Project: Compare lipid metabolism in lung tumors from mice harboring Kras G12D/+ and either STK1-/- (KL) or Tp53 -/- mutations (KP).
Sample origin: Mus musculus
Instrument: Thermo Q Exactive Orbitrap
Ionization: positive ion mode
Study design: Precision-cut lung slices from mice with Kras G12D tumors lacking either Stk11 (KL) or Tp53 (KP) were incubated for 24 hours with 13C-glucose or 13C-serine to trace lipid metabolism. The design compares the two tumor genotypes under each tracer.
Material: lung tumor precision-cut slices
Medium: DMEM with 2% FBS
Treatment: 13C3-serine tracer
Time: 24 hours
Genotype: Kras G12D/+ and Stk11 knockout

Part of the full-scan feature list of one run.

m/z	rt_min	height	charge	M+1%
530.324	7.86	3.9e6	1	29
532.365	7.86	1.5e6	1	24
514.355	7.86	1.3e6	-	-
554.347	7.86	7.9e5	1	28
552.306	7.86	5.8e5	1	32
578.379	7.86	5.5e5	1	36
360.352	7.87	4.8e5	1	20
280.263	7.88	4.9e5	1	23
584.473	7.89	1.1e6	1	33
417.332	7.90	1.8e6	1	23
548.371	7.90	1.1e6	1	30
518.405	7.90	6.7e5	1	28
350.326	7.90	5.4e5	1	19
293.247	7.91	6.2e5	1	20
495.321	7.92	1.3e6	1	23
333.300	7.92	6.5e5	1	19
460.280	7.93	4.6e6	1	23
355.283	7.93	1.2e6	1	19
403.284	7.93	9.9e5	1	25
462.295	7.93	9.9e5	1	25
652.418	7.93	5.5e5	1	43
263.237	7.94	6.1e5	1	22
337.274	7.94	5.3e5	1	25
379.284	7.95	1.7e6	1	25
336.283	7.95	6.4e5	1	20
305.247	7.95	6.1e5	1	24
299.258	7.95	5.7e5	1	19
482.262	7.95	5.6e5	1	22
377.266	7.96	9.4e5	1	26
339.250	7.96	6.0e5	1	19
401.266	7.97	1.1e6	1	26
662.439	7.97	5.3e5	1	38
540.447	7.98	1.1e6	1	28
338.341	7.99	2.6e6	1	25
368.316	7.99	8.6e5	-	-
355.340	8.00	1.1e6	1	9
506.361	8.00	5.4e5	1	31
508.377	8.06	1.3e6	1	29
546.353	8.08	3.5e6	1	29
1037.563	8.10	6.0e5	1	64
